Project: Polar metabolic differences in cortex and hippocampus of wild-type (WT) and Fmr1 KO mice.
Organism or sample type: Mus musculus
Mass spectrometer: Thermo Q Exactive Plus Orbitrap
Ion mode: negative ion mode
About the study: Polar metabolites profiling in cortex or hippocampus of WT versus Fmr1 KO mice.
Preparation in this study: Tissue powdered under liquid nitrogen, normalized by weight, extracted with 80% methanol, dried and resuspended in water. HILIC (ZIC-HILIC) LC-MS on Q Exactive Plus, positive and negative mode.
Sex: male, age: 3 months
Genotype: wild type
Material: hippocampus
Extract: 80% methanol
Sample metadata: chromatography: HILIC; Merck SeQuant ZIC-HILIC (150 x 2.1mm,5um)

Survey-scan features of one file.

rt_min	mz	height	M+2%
1.64	379.216	4.9e4	-
1.66	309.153	3.3e5	46
1.66	945.507	3.0e5	-
1.66	924.484	2.7e5	-
1.66	509.289	2.3e5	-
1.66	745.698	2.2e5	-
1.66	917.729	2.0e5	-
1.66	905.471	1.5e5	-
1.66	279.127	1.5e5	-
1.66	610.645	1.4e5	-
1.66	612.655	1.3e5	-
1.66	325.158	9.6e4	-
1.66	109.378	9.0e4	-
1.66	300.152	8.7e4	-
1.66	228.233	7.4e4	-
1.66	283.110	6.1e4	-
1.66	229.748	5.5e4	-
1.67	255.222	2.5e5	-
1.67	483.274	9.0e4	-
1.67	255.101	7.7e4	-
1.67	640.400	6.3e4	-
1.67	281.142	6.2e4	-
1.67	277.145	6.0e4	-
1.67	325.168	5.6e4	-
1.67	679.010	5.5e4	-
1.67	342.265	4.6e4	-
1.67	449.327	4.3e4	-
1.68	736.017	9.1e4	-
1.68	223.133	7.6e4	-
1.68	507.273	6.0e4	-
1.68	602.329	5.8e4	-
1.68	297.207	5.7e4	-
1.68	327.164	5.6e4	-
1.68	243.116	5.2e4	-
1.69	279.197	1.9e5	-
1.69	255.197	1.0e5	-
1.69	624.316	8.7e4	-
1.69	280.236	4.5e4	-
1.71	295.137	2.3e5	-
1.71	80.300	2.0e5	-
1.71	959.021	1.6e5	-
1.71	233.154	1.6e5	-
1.71	928.469	1.6e5	-
1.71	910.974	1.4e5	-
1.71	241.181	1.4e5	-
1.71	225.185	1.4e5	-
1.71	269.131	1.1e5	-
1.71	80.964	1.1e5	-
1.71	295.228	1.1e5	-
1.71	239.201	1.1e5	-
1.71	940.496	1.0e5	-
1.71	281.122	9.2e4	-
1.71	235.170	8.4e4	-
1.71	522.237	8.0e4	-
1.71	267.197	6.8e4	-
1.71	283.192	6.8e4	-
1.71	363.240	5.3e4	-
1.71	335.223	5.1e4	-
1.71	224.165	4.7e4	-
1.71	239.067	3.6e4	-
1.71	601.326	2.7e5	-
1.71	598.308	2.0e5	-
1.71	236.105	8.7e4	-
1.71	523.287	7.3e4	-
1.71	343.260	4.6e4	-
1.71	283.147	4.3e4	-
1.71	580.326	3.2e4	-
1.73	236.096	3.3e5	-
1.73	80.263	1.8e5	-
1.73	620.995	1.6e5	-
1.73	249.149	1.5e5	-
1.73	255.215	1.2e5	-
1.73	239.129	1.1e5	-
1.73	251.096	1.1e5	-
1.73	255.189	9.8e4	-
1.73	904.619	8.3e4	-
1.73	287.106	6.9e4	-
1.73	239.165	6.0e4	-
1.73	478.294	5.8e4	-
1.73	327.254	3.8e4	-
1.73	251.165	3.8e4	-
1.74	285.207	9.1e4	-
1.74	544.268	7.9e4	-
1.74	521.734	6.9e4	-
1.74	242.212	6.6e4	-
1.74	297.170	6.2e4	-
1.74	622.298	5.6e4	-
1.74	257.212	5.1e4	-
1.74	282.280	3.4e4	-
1.76	206.162	3.3e5	-
1.76	195.138	1.7e5	-
1.76	129.054	1.3e5	-
1.76	377.200	9.8e4	-
1.76	927.485	9.5e4	-
1.76	445.296	9.5e4	-
1.76	146.024	8.8e4	-
1.76	255.124	6.9e4	-
1.76	271.155	6.2e4	-
1.76	485.682	4.1e4	-
1.76	227.165	1.2e5	-
1.76	221.154	1.0e5	-
1.76	584.357	9.4e4	-
1.76	369.219	8.4e4	-
1.76	285.134	6.8e4	-
1.76	220.146	6.2e4	-
1.76	334.211	5.9e4	-
1.76	248.581	5.8e4	-
1.76	673.482	5.6e4	-
1.76	663.394	4.9e4	-
1.76	263.141	4.9e4	-
1.76	407.280	4.4e4	-
1.76	291.100	3.4e4	-
1.78	311.654	1.3e5	-
1.78	112.984	1.1e5	-
1.78	313.238	1.1e5	-
1.78	356.172	9.4e4	-
1.78	274.112	8.4e4	-
1.78	243.196	8.1e4	-
1.78	268.138	6.9e4	-
1.78	359.208	5.4e4	-
1.78	290.187	5.1e4	-
1.78	407.784	4.9e4	-
1.78	297.280	3.8e4	-
1.78	317.285	3.5e4	-
1.78	496.268	6.5e4	-
1.78	500.278	5.8e4	-
1.78	316.199	5.1e4	-
1.78	329.190	5.0e4	-
1.78	360.149	4.8e4	-
1.78	367.213	4.2e4	-
1.78	595.289	4.2e4	-
1.78	457.748	3.7e4	-
1.80	157.114	1.6e5	-
1.80	270.207	1.5e5	-
1.80	167.143	1.4e5	-
1.80	183.138	1.3e5	-
1.80	222.144	1.3e5	-
1.80	197.154	1.2e5	-
1.80	452.278	1.2e5	-
1.80	263.129	1.0e5	-
1.80	143.070	9.7e4	-
1.80	255.160	7.0e4	-
1.80	315.254	6.5e4	-
1.80	341.270	4.9e4	-
1.80	299.186	4.9e4	-
1.80	327.217	4.9e4	-
1.80	558.332	3.8e4	-
1.80	464.314	3.6e4	-
1.81	691.405	4.9e4	-
1.81	436.283	4.6e4	-
1.81	365.163	3.5e4	-
1.83	188.111	2.9e5	-
1.83	207.138	2.3e5	-
1.83	315.196	2.1e5	-
1.83	233.118	1.6e5	-
1.83	229.144	9.3e4	-
1.83	167.107	9.0e4	-
1.83	97.065	7.8e4	-
1.83	257.175	7.0e4	-
1.83	250.145	5.5e4	-
1.83	284.223	4.2e4	-
1.83	515.265	3.7e4	-
1.83	435.252	7.1e4	-
1.83	437.267	6.1e4	-
1.83	481.313	4.7e4	-
1.83	357.192	3.7e4	-
1.85	80.300	3.4e5	-
1.85	333.207	2.5e5	-
1.85	409.236	2.4e5	-
1.85	213.149	2.2e5	-
1.85	169.122	1.7e5	-
1.85	352.221	1.5e5	-
1.85	134.035	1.4e5	-
1.85	163.061	1.4e5	-
1.85	191.107	1.0e5	-
1.85	81.044	1.0e5	-
1.85	731.359	1.0e5	-
1.85	80.374	9.8e4	-
1.85	251.129	8.3e4	-
1.85	904.971	8.3e4	-
1.85	81.338	6.3e4	-
1.85	837.545	5.9e4	-
1.85	346.693	5.5e4	-
1.85	288.255	5.0e4	-
1.85	229.180	5.0e4	-
1.86	236.078	2.0e5	-
1.86	582.341	8.2e4	-
1.86	253.039	6.1e4	-
1.86	356.244	5.8e4	-
1.86	283.155	5.5e4	-
1.86	494.325	4.4e4	-
1.86	423.275	3.9e4	-
1.86	351.254	3.9e4	-
1.88	91.029	3.5e5	-
1.88	80.263	3.3e5	-
1.88	105.045	2.2e5	-
1.88	82.028	2.2e5	-
1.88	189.055	1.8e5	-
1.88	136.050	1.7e5	-
1.88	155.107	1.7e5	-
1.88	133.051	1.4e5	-
1.88	199.133	1.4e5	-
1.88	92.024	1.4e5	-
1.88	159.067	1.4e5	-
1.88	124.050	1.3e5	-
1.88	118.040	1.1e5	-
1.88	110.035	1.1e5	-
1.88	273.134	9.9e4	-
1.88	186.078	9.6e4	-
1.88	147.066	9.6e4	-
1.88	107.024	8.9e4	-
1.88	880.611	7.1e4	-
1.88	85.028	7.0e4	-
1.88	518.298	5.4e4	-
1.88	183.102	5.2e4	-
1.88	267.160	5.0e4	-
1.88	529.697	4.5e4	-
1.88	329.161	3.6e4	-
1.88	437.240	3.6e4	-
1.88	406.147	3.1e5	10
1.88	349.002	4.2e4	-
1.88	271.119	3.9e4	-
1.90	201.112	3.4e5	-
1.90	215.165	1.1e5	-
1.90	960.030	1.1e5	-
1.90	74.023	6.5e4	-
1.90	440.211	5.1e4	-
1.90	235.133	3.3e4	-
1.90	363.203	3.3e4	-
1.90	221.081	1.2e5	-
1.90	329.233	1.1e5	-
1.90	256.192	5.8e4	-
1.90	317.160	4.2e4	-
1.92	165.040	2.4e5	-
1.92	177.090	2.0e5	-
1.92	113.059	1.4e5	-
1.92	241.108	1.0e5	-
1.92	95.979	7.3e4	-
1.92	850.574	5.6e4	-
1.92	179.070	5.4e4	-
1.92	199.006	5.2e4	-
1.92	522.739	4.7e4	-
1.92	301.202	3.5e4	-
1.95	120.055	2.8e5	-
1.95	121.051	2.1e5	-
1.95	301.158	1.9e5	-
1.95	150.066	1.8e5	-
1.95	82.040	1.5e5	-
1.95	141.091	1.3e5	-
1.95	153.091	1.2e5	-
1.95	99.044	9.6e4	-
1.95	80.964	6.7e4	-
1.95	114.055	6.4e4	-
1.95	213.078	6.0e4	-
1.95	288.091	5.5e4	-
1.95	87.007	5.3e4	-
1.95	301.145	3.6e4	-
1.95	285.170	3.1e4	-
1.95	328.213	2.5e5	-
1.95	299.223	4.5e4	-
1.95	225.089	4.2e4	-
1.97	148.050	1.8e5	-
1.97	155.070	1.4e5	-
1.97	103.501	1.4e5	-
1.97	227.128	1.2e5	-
1.97	958.517	8.5e4	-
1.97	101.023	7.4e4	-
1.97	127.112	7.2e4	-
1.97	347.633	7.0e4	-
1.97	169.086	6.1e4	-
1.97	333.008	5.6e4	-
1.97	111.044	5.2e4	-
1.97	259.155	3.9e4	-
1.97	226.181	3.1e4	-
1.98	340.626	1.5e5	-
1.98	391.285	4.0e4	-
1.98	696.275	3.3e4	-
1.99	185.117	1.4e5	-
1.99	514.673	1.3e5	-
1.99	125.096	1.3e5	-
1.99	303.138	1.2e5	-
1.99	343.131	8.4e4	-
1.99	87.044	8.2e4	-
1.99	182.048	8.2e4	-
1.99	277.155	7.5e4	-
1.99	227.107	4.0e4	-
1.99	255.364	3.4e4	-
2.00	642.551	1.0e5	-
2.00	234.696	5.4e4	-
2.00	352.549	4.7e4	-
2.00	341.281	3.5e4	-
2.02	344.035	2.5e5	-
2.02	514.284	2.2e5	-
2.02	255.032	1.7e5	-
2.02	378.241	1.3e5	-
2.02	346.106	1.1e5	-
2.02	612.654	6.3e4	-
2.02	525.161	5.9e4	-
2.02	298.669	5.9e4	-
2.02	502.167	5.4e4	-
2.02	238.108	5.4e4	-
2.02	516.182	5.0e4	-
2.02	259.118	4.4e4	-
2.02	500.658	4.4e4	-
2.02	334.133	4.0e4	-
2.02	371.244	3.7e4	-
2.02	255.207	3.7e4	-
2.02	635.291	2.8e5	-
2.02	682.259	1.6e5	-
2.02	642.299	1.0e5	-
2.02	525.665	8.3e4	-
2.02	524.244	5.8e4	-
2.02	343.212	5.1e4	-
2.04	632.549	2.9e5	-
2.04	842.732	1.8e5	-
2.04	159.102	1.3e5	-
2.04	134.046	1.3e5	-
2.04	161.060	1.2e5	-
2.04	243.171	7.5e4	-
2.04	221.118	6.3e4	-
2.04	526.668	5.3e4	-
2.05	624.535	2.9e5	-
2.05	228.160	2.7e5	-
2.05	624.284	2.1e5	-
2.05	301.121	1.9e5	-
2.05	571.260	1.1e5	-
2.05	257.139	5.6e4	-
2.05	422.157	5.2e4	-
2.05	638.804	3.5e4	-
2.05	449.291	3.5e4	-
2.05	449.187	3.1e4	-
2.07	713.021	3.5e5	-
2.07	557.848	3.4e5	-
2.07	177.055	3.4e5	-
2.07	735.708	2.8e5	-
2.07	541.245	2.8e5	-
2.07	437.291	2.7e5	-
2.07	597.027	2.5e5	-
2.07	239.147	2.4e5	-
2.07	531.010	2.3e5	-
2.07	709.070	2.3e5	-
2.07	541.446	2.3e5	-
2.07	173.117	2.1e5	-
2.07	531.260	2.1e5	-
2.07	805.045	2.0e5	-
2.07	558.049	2.0e5	-
2.07	708.767	2.0e5	-
2.07	315.023	2.0e5	-
2.07	618.303	2.0e5	-
2.07	238.127	1.9e5	-
2.07	177.256	1.8e5	-
2.07	607.784	1.8e5	-
2.07	550.249	1.8e5	-
2.07	149.060	1.7e5	-
2.07	229.155	1.6e5	-
2.07	515.681	1.6e5	-
2.07	821.058	1.6e5	-
2.07	695.317	1.5e5	-
2.07	79.781	1.5e5	-
2.07	185.027	1.4e5	-
2.07	261.134	1.4e5	-
2.07	183.102	1.4e5	-
2.07	187.133	1.3e5	-
2.07	541.647	1.2e5	-
2.07	501.666	1.2e5	-
2.07	159.084	1.2e5	-
2.07	380.257	1.1e5	-
2.07	133.065	1.1e5	-
2.07	79.818	1.0e5	-
2.07	621.040	1.0e5	-
2.07	436.173	1.0e5	-
2.07	431.228	9.8e4	-
2.07	97.149	9.5e4	-
2.07	563.656	9.2e4	-
2.07	245.139	9.1e4	-
2.07	726.362	8.9e4	-
2.07	243.123	8.7e4	-
2.07	241.084	8.6e4	-
2.07	314.107	7.1e4	-
2.07	127.075	7.0e4	-
2.07	631.543	6.1e4	-
2.07	287.150	5.4e4	-
2.07	316.166	5.2e4	-
2.07	229.108	5.2e4	-
2.07	465.286	2.9e5	-
2.07	550.049	2.3e5	-
2.07	637.972	2.0e5	-
2.07	608.033	1.8e5	-
2.07	623.194	1.7e5	-
2.07	558.451	1.7e5	-
2.07	232.064	1.6e5	-
2.07	273.128	1.5e5	-
2.07	618.050	1.5e5	-
2.07	697.814	1.4e5	-
2.07	697.563	1.4e5	-
2.07	617.799	1.4e5	-
2.07	596.777	1.4e5	-
2.07	687.813	1.3e5	-
2.07	271.192	1.2e5	-
2.07	610.538	1.1e5	-
